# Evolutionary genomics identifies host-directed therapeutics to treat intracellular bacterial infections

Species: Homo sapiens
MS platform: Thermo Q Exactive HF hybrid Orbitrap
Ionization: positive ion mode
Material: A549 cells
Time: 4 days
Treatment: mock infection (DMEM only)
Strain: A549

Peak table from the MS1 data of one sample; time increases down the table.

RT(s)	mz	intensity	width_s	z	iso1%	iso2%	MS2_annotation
317	880.5913	3.5e7	5	1	51	18	PI 36:2, C45H83O13P [M+NH4]+
317	603.5350	1.2e7	5	1	39	-
317	889.5805	1.1e7	5	1	50	20
318	766.5380	2.2e8	5	1	46	12	C43H77NO8P+
318	753.6138	1.8e8	4	1	45	12
318	752.6074	1.3e7	4	-	-	-
318	629.5504	1.2e7	6	-	-	-
319	766.5748	2.3e8	5	1	49	-	PC O-36:5, C44H80NO7P [M+H]+
319	747.5732	2.1e8	5	1	26	5
320	1551.1493	1.1e7	10	-	-	-
320	746.5699	4.4e8	5	-	-	-
320	1504.1448	1.6e7	8	1	92	-
320	1530.1556	1.5e7	8	1	87	-
320	748.5279	2.7e8	4	1	50	14
320	860.6167	1.9e7	6	1	56	-
321	776.5459	1.3e7	7	1	41	-	PS 35:1, C41H78NO10P [M+H]+
322	1476.1372	2.1e7	8	1	79	44
322	792.5901	1.3e8	5	1	53	-	PC O-38:6, C46H82NO7P [M+H]+
322	698.5123	8.0e7	4	1	42	10
322	1502.1519	3.0e7	5	1	89	-
322	1434.1272	2.8e7	4	1	82	-
323	716.5590	4.4e8	5	1	46	-	PC O-32:2, C40H78NO7P [M+H]+
323	1436.1401	3.4e7	4	1	77	39	C80H161N2O14P2+
323	772.5851	2.0e8	9	1	50	13	C43H83NO8P+
323	814.5592	2.7e7	6	1	55	21
323	1490.1583	1.2e7	4	-	-	-
324	774.5433	4.6e7	5	1	51	-	C45H77NO7P+
324	1484.1392	1.2e7	3	1	85	-
324	1552.1686	1.2e7	4	1	101	63
324	811.6042	1.1e8	8	1	30	-
324	742.5383	4.7e7	9	1	48	11	C41H77NO8P+
324	1486.1584	2.5e7	6	1	84	53
326	768.5904	7.5e8	4	1	50	13	PC O-36:4, C44H82NO7P [M+H]+
326	810.6008	2.2e8	15	-	-	-	PC 38:4, C46H84NO8P [M+H]+
326	906.6069	2.9e8	5	1	56	18	PI 38:3, C47H85O13P [M+NH4]+
326	742.5748	1.6e8	10	1	47	-	PC O-34:3, C42H80NO7P [M+H]+
326	629.5506	6.4e7	5	1	47	11
326	889.5804	5.2e7	5	1	57	20
327	932.6223	1.2e7	7	1	54	30	PI 40:4, C49H87O13P [M+NH4]+
328	794.6059	3.9e8	5	1	51	13	PC O-38:5, C46H84NO7P [M+H]+
329	718.5749	2.0e9	5	1	45	12
329	1512.1737	2.9e7	4	1	87	43
329	1436.1416	7.7e7	4	1	94	43	C80H161N2O14P2+
329	820.6216	1.8e7	5	1	52	-	PC O-40:6, C48H86NO7P [M+H]+
330	1502.1535	2.9e7	4	1	97	-
330	1462.1580	3.5e7	5	1	80	43
330	798.6004	2.5e7	8	1	55	15	C45H85NO8P+
331	674.5125	5.8e7	4	1	38	11
331	1442.0958	3.7e7	3	1	91	44
331	1528.1687	2.1e7	5	1	90	-
331	706.5745	1.9e7	5	1	47	13	PC O-31:0, C39H80NO7P [M+H]+
331	731.6067	1.0e8	5	1	50	14	SM 36:1;O2, C41H83N2O6P [M+H]+
331	834.6011	4.8e7	4	1	51	-	PC 40:6, C48H84NO8P [M+H]+
331	1508.1047	1.9e7	3	1	95	-
331	704.5594	1.2e7	4	1	42	-
332	724.5281	7.0e8	5	1	45	12
332	744.5902	5.7e8	10	1	48	12
332	1448.0481	4.8e7	4	1	94	46
332	1452.1395	2.4e7	3	1	87	44
332	814.5596	1.5e7	5	1	41	-
333	1458.0901	6.8e7	4	1	88	45
333	836.6161	3.0e7	7	1	49	-
333	1518.1478	1.9e7	3	1	91	-
333	1478.1530	3.5e7	4	1	93	50
334	1468.1297	8.5e7	4	1	100	47
334	1544.1625	1.9e7	4	1	88	-
334	1474.0622	1.3e7	3	1	79	49
334	734.5698	1.8e9	5	1	45	12
334	770.6054	9.6e7	5	1	44	8
334	882.6068	1.4e7	4	1	42	-	PI 36:1, C45H85O13P [M+NH4]+
335	750.5436	1.4e8	4	1	53	14
335	1484.1049	4.2e7	3	1	96	52
335	1504.1688	2.1e7	4	1	82	48
335	756.5906	1.6e7	4	1	55	-	C43H83NO7P+
335	1494.1473	1.1e8	3	1	96	48
335	730.5754	1.6e7	4	1	42	-	C41H81NO7P+
336	301.7895	1.4e7	5	-	-	-
336	1570.1796	1.1e7	4	1	104	-
336	1510.1220	2.6e7	4	1	111	55
336	706.5747	1.2e7	5	1	42	16	PC O-31:0, C39H80NO7P [M+H]+
337	764.5968	1.6e7	7	1	18	-
338	760.5858	4.1e9	7	1	47	12
338	1520.1639	3.9e8	5	1	98	48
338	760.9673	1.2e7	3	1	46	-
339	1550.1329	3.1e7	4	1	91	46
339	761.7809	1.2e7	2	1	30	-
340	301.7944	1.7e7	7	-	-	-
341	790.5594	1.1e8	13	1	52	-
341	1546.1793	1.6e8	5	1	97	49
342	700.5282	2.7e7	9	1	51	-
343	810.6009	1.3e8	4	1	53	-	PC 38:4, C46H84NO8P [M+H]+
343	1576.1511	1.1e7	6	1	100	97
343	732.5905	4.1e7	5	-	-	-	PC O-33:1, C41H82NO7P [M+H]+
343	792.5561	3.9e7	5	1	49	-
343	837.6205	2.1e7	9	-	-	-
343	712.5277	1.3e7	4	1	53	-
343	786.6013	3.1e9	7	1	50	14
344	1572.1947	1.5e8	5	1	93	49
344	742.5388	4.4e7	4	1	47	-	C41H77NO8P+
344	1528.1321	1.2e7	4	1	102	-
344	836.6166	4.3e7	7	-	-	-
344	301.7907	1.7e7	2	-	-	-
345	744.5907	8.9e7	5	1	45	13
345	520.5091	2.7e7	5	1	39	11	Cer 34:1;O2, C34H67NO3 [M+H-H2O]+
345	538.5198	5.5e7	5	1	35	8	Cer 34:1;O2, C34H67NO3 [M+H]+
345	1530.1875	1.4e7	8	1	93	-
346	1556.1998	1.8e7	8	1	90	-
346	1536.1331	1.4e7	5	1	115	69
347	748.5857	8.0e7	5	1	48	10	PC 33:0, C41H82NO8P [M+H]+
347	776.5599	2.0e7	8	-	-	-	C45H79NO7P+
347	692.5227	1.8e7	4	1	41	12	PE 32:0, C37H74NO8P [M+H]+
347	1554.1778	1.6e7	4	1	87	-
347	862.6326	1.2e7	7	-	-	-	PC 42:6, C50H88NO8P [M+H]+
347	750.5440	1.1e8	4	1	47	-
347	818.6075	2.9e7	4	1	46	-
347	758.6059	2.7e7	10	1	53	-	C43H85NO7P+
348	908.6224	1.9e7	6	1	61	17	PI 38:2, C47H87O13P [M+NH4]+
348	768.5912	1.6e8	4	1	47	-	PC O-36:4, C44H82NO7P [M+H]+
349	733.5930	1.7e7	5	-	-	-
349	812.6167	5.1e8	6	1	52	14	PC 38:3, C46H86NO8P [M+H]+
349	726.5437	6.9e7	6	1	41	12
349	816.5753	2.1e7	9	1	52	-	PS 38:2, C44H82NO10P [M+H]+
349	1504.1373	2.9e7	4	1	96	44
350	794.6060	8.1e7	6	1	52	-	PC O-38:5, C46H84NO7P [M+H]+
350	1436.0655	1.9e7	3	1	89	45
350	798.5970	1.5e7	4	1	55	-
351	718.5390	4.0e8	4	1	46	12
351	774.6010	1.5e8	13	1	53	13
351	738.5438	1.7e7	5	1	41	21
351	577.5194	1.5e7	4	1	40	13	C37H69O4+
351	1530.1643	1.4e7	7	1	103	61
352	1486.0864	3.8e7	4	1	85	44
352	1554.1475	1.8e7	5	1	98	60
352	718.5750	3.9e8	5	1	44	-	PC O-32:1, C40H80NO7P [M+H]+
353	768.5546	7.8e8	5	-	-	-
353	770.5615	1.0e8	5	1	21	-
353	820.6216	4.3e7	5	1	54	-	PC O-40:6, C48H86NO7P [M+H]+
353	627.5353	1.2e7	5	1	48	-
354	770.6060	4.0e8	9	1	51	-
354	769.5578	3.8e8	5	-	-	-
354	1536.1008	5.7e7	4	1	111	49
354	1539.1302	1.2e7	3	-	-	-
354	1512.1038	4.5e7	4	1	101	35
354	934.6386	1.3e7	5	1	58	24	PI 40:3, C49H89O13P [M+NH4]+
355	744.5546	2.5e8	7	1	49	13	C41H79NO8P+
355	822.6361	2.4e7	7	1	54	13
355	794.5690	1.7e7	7	1	49	-
356	1488.1453	2.3e7	3	1	104	-
357	744.5905	7.9e8	5	1	46	-
357	796.6214	1.9e8	6	1	51	15
357	1464.1745	4.2e7	4	1	96	-
357	836.6167	1.8e7	5	1	50	-
357	537.5358	1.5e7	6	1	43	11
357	1514.1836	1.4e7	5	1	111	-
357	720.5907	1.2e9	5	1	44	12
358	1440.1751	3.5e7	4	1	90	48
358	1490.1906	3.3e7	4	1	94	-
358	794.6063	1.1e8	5	1	50	-	PC O-38:5, C46H84NO7P [M+H]+
358	1533.2039	1.2e7	8	1	53	-
359	1466.1892	6.1e7	4	1	85	43
359	1532.1997	1.4e7	7	-	-	-
360	800.6166	7.2e7	10	1	51	14	C45H87NO8P+
360	776.5588	6.6e7	5	1	49	-	C45H79NO7P+
360	1558.2150	1.2e7	8	1	102	57
360	842.5903	1.1e7	5	1	49	-
360	1516.2057	2.2e7	10	1	98	-
361	1409.0536	1.2e7	5	-	-	-
361	680.4810	8.8e7	5	1	46	13
362	746.6065	2.3e9	7	1	47	13
362	726.5439	2.7e8	5	1	46	-
362	1492.2057	1.2e8	6	1	95	48
362	663.4542	9.7e7	5	1	47	12
362	750.5589	5.2e7	5	1	52	-
362	1472.1441	3.9e7	5	1	92	44
362	764.5747	5.2e7	5	1	53	15
362	1410.0560	1.3e7	5	1	47	18
362	756.5541	1.4e7	5	1	51	-
363	1498.1588	1.9e7	6	1	99	-
365	1518.2208	5.6e7	6	1	95	47
365	1542.2222	2.0e7	6	1	99	-
365	796.6220	2.4e8	5	1	50	-
365	784.6214	2.1e7	6	1	51	-	C45H87NO7P+
366	1544.2352	3.2e7	5	1	85	49
366	1568.2371	1.6e7	4	1	80	42
366	772.6220	1.0e9	7	1	50	13
366	732.5909	1.2e7	5	1	46	-	PC O-33:1, C41H82NO7P [M+H]+
366	822.6376	5.3e7	5	1	53	14	PC O-40:5, C48H88NO7P [M+H]+
368	1474.1605	1.6e7	5	1	88	46
368	782.6064	1.3e7	5	1	46	-
368	794.5698	1.7e7	5	1	50	-	C45H81NO8P+
369	826.6327	1.6e7	8	1	50	-
369	848.6535	1.1e7	5	1	53	19	PC O-42:6, C50H90NO7P [M+H]+
369	702.5441	4.1e8	5	1	43	11
369	1404.0812	1.8e7	5	1	101	41
370	734.6064	4.8e7	5	1	46	14	PC O-33:0, C41H84NO7P [M+H]+
370	732.5548	2.7e7	6	1	42	14
370	812.6170	3.2e8	5	1	52	-	PC 38:3, C46H86NO8P [M+H]+
370	838.6327	8.0e7	7	1	52	17
370	864.6482	2.0e7	10	-	-	-	PC 42:5, C50H90NO8P [M+H]+
371	1454.0958	2.8e7	5	1	94	49
